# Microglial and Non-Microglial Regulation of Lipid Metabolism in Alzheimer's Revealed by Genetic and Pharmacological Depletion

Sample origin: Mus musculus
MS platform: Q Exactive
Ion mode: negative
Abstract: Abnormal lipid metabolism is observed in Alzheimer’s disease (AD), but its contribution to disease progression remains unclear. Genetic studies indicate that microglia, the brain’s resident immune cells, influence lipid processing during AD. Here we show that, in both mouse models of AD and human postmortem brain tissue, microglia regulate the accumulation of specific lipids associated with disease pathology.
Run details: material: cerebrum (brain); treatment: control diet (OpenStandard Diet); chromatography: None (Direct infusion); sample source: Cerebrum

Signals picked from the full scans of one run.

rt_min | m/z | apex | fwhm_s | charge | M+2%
1.06 | 740.383 | 9.1e3 | 16 | - | -
1.06 | 642.961 | 8.1e3 | 7 | - | -
1.07 | 956.940 | 1.1e4 | 4 | - | -
1.07 | 717.505 | 9.8e3 | 8 | - | -
1.07 | 768.954 | 9.6e3 | 17 | - | -
1.07 | 740.959 | 8.3e3 | 8 | - | -
1.07 | 668.961 | 7.8e3 | 3 | - | -
1.07 | 994.916 | 7.4e3 | 10 | - | -
1.08 | 856.946 | 9.3e3 | 4 | - | -
1.09 | 674.947 | 1.3e4 | 31 | - | -
1.09 | 823.531 | 7.9e3 | 5 | - | -
1.09 | 724.498 | 7.2e3 | 4 | - | -
1.10 | 646.436 | 9.1e3 | 8 | - | -
1.11 | 812.536 | 1.7e4 | 20 | - | -
1.11 | 678.906 | 1.3e4 | 14 | - | -
1.11 | 727.507 | 1.2e4 | 30 | - | -
1.11 | 864.566 | 1.1e4 | 12 | - | -
1.11 | 728.557 | 1.1e4 | 8 | - | -
1.11 | 831.535 | 1.0e4 | 9 | - | -
1.11 | 726.499 | 9.7e3 | 4 | - | -
1.11 | 977.930 | 9.2e3 | 8 | - | -
1.11 | 651.385 | 9.1e3 | 7 | - | -
1.11 | 918.945 | 8.7e3 | 4 | - | -
1.11 | 602.316 | 8.7e3 | 8 | - | -
1.12 | 862.651 | 1.2e4 | 23 | - | -
1.12 | 718.463 | 1.2e4 | 10 | - | -
1.12 | 942.421 | 1.0e4 | 9 | - | -
1.12 | 566.951 | 9.8e3 | 22 | - | -
1.12 | 683.470 | 9.6e3 | 4 | - | -
1.12 | 738.959 | 7.6e3 | 8 | - | -
1.13 | 834.559 | 1.5e4 | 14 | - | -
1.13 | 822.524 | 1.3e4 | 20 | - | -
1.13 | 802.514 | 1.2e4 | 41 | - | -
1.13 | 728.009 | 1.1e4 | 21 | - | -
1.13 | 957.785 | 1.0e4 | 20 | - | -
1.13 | 700.525 | 9.9e3 | 5 | - | -
1.13 | 820.560 | 9.9e3 | 5 | - | -
1.13 | 797.546 | 9.8e3 | 9 | - | -
1.13 | 861.546 | 9.6e3 | 4 | - | -
1.13 | 607.323 | 7.9e3 | 19 | - | -
1.13 | 617.353 | 7.1e3 | 3 | - | -
1.14 | 560.959 | 1.1e4 | 12 | - | -
1.14 | 988.926 | 1.1e4 | 14 | - | -
1.14 | 896.979 | 1.1e4 | 15 | - | -
1.14 | 875.429 | 1.1e4 | 12 | - | -
1.14 | 943.800 | 8.0e3 | 8 | - | -
1.14 | 563.333 | 7.4e3 | 7 | - | -
1.14 | 827.517 | 7.0e3 | 4 | - | -
1.15 | 768.437 | 1.2e4 | 21 | - | -
1.15 | 983.916 | 1.2e4 | 13 | - | -
1.15 | 724.448 | 1.2e4 | 14 | - | -
1.15 | 603.474 | 1.0e4 | 13 | - | -
1.15 | 574.974 | 9.7e3 | 6 | - | -
1.15 | 792.439 | 9.2e3 | 6 | - | -
1.15 | 589.458 | 7.7e3 | 12 | - | -
1.16 | 628.369 | 1.4e4 | 10 | - | -
1.16 | 777.510 | 1.2e4 | 26 | - | -
1.16 | 892.426 | 1.0e4 | 7 | - | -
1.16 | 906.943 | 8.8e3 | 4 | - | -
1.17 | 920.941 | 8.4e3 | 11 | - | -
1.18 | 701.943 | 1.2e4 | 26 | - | -
1.18 | 792.544 | 1.0e4 | 9 | - | -
1.18 | 656.941 | 1.0e4 | 9 | - | -
1.18 | 922.917 | 9.5e3 | 16 | - | -
1.18 | 703.489 | 9.4e3 | 16 | - | -
1.18 | 876.620 | 8.8e3 | 8 | - | -
1.18 | 861.943 | 8.0e3 | 4 | - | -
1.19 | 623.351 | 1.2e4 | 32 | - | -
1.19 | 692.444 | 1.2e4 | 36 | - | -
1.19 | 627.409 | 1.0e4 | 26 | - | -
1.19 | 683.469 | 9.0e3 | 17 | - | -
1.19 | 806.967 | 7.7e3 | 4 | - | -
1.19 | 986.934 | 1.1e4 | 16 | - | -
1.19 | 628.909 | 1.0e4 | 13 | - | -
1.20 | 749.493 | 1.9e4 | 66 | - | -
1.20 | 742.441 | 1.2e4 | 8 | - | -
1.20 | 721.500 | 1.1e4 | 63 | - | -
1.20 | 846.526 | 1.1e4 | 7 | - | -
1.20 | 692.958 | 9.5e3 | 17 | - | -
1.20 | 747.477 | 9.4e3 | 8 | - | -
1.20 | 641.474 | 9.4e3 | 3 | - | -
1.20 | 603.403 | 8.4e3 | 4 | - | -
1.20 | 880.942 | 7.9e3 | 4 | - | -
1.20 | 641.424 | 7.8e3 | 5 | - | -
1.21 | 844.560 | 1.5e4 | 74 | - | -
1.21 | 866.500 | 1.4e4 | 28 | - | -
1.21 | 893.535 | 1.2e4 | 42 | - | -
1.21 | 760.985 | 1.1e4 | 15 | - | -
1.21 | 790.956 | 1.1e4 | 12 | - | -
1.21 | 607.223 | 1.0e4 | 9 | - | -
1.21 | 592.450 | 9.0e3 | 7 | - | -
1.21 | 772.984 | 7.6e3 | 5 | - | -
1.21 | 806.950 | 6.7e3 | 4 | - | -
1.22 | 595.913 | 9.5e3 | 3 | - | -
1.23 | 602.324 | 9.1e3 | 4 | - | -
1.23 | 577.385 | 8.3e3 | 5 | - | -
1.23 | 661.544 | 7.6e3 | 5 | - | -
1.25 | 852.572 | 1.4e4 | 43 | - | -
1.25 | 796.510 | 1.3e4 | 54 | - | -
1.25 | 624.971 | 1.1e4 | 6 | - | -
